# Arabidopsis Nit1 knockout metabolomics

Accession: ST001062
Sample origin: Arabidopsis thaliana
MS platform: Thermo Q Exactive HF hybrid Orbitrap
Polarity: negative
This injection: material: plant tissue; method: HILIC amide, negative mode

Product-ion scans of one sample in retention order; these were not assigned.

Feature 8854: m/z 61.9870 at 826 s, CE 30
61.9870 100

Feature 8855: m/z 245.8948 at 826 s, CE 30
61.9870 100
199.9013 39
245.8950 40

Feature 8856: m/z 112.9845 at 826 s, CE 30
65.8342 57
68.9945 100
69.7400 62
73.4098 58
77.8110 72
79.2519 66
87.6708 67
107.0903 59

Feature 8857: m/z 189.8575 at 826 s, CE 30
61.9869 17
143.8643 100
161.8750 50
189.8576 14

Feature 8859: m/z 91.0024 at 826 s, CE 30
57.5489 96
85.2066 100

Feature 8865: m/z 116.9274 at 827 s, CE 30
73.0284 3
99.9245 22
116.9275 100

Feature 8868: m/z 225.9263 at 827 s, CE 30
61.9870 100
225.9265 51

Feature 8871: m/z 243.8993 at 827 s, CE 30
61.9870 100
197.9059 42
213.7992 5
243.8994 38

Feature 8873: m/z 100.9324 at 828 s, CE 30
59.0125 11
73.0284 32
100.9323 100

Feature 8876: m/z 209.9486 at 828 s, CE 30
61.9871 100
209.9488 76

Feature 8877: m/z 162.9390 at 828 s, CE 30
61.9870 100
116.9199 4

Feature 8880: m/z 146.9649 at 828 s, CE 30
61.9870 100
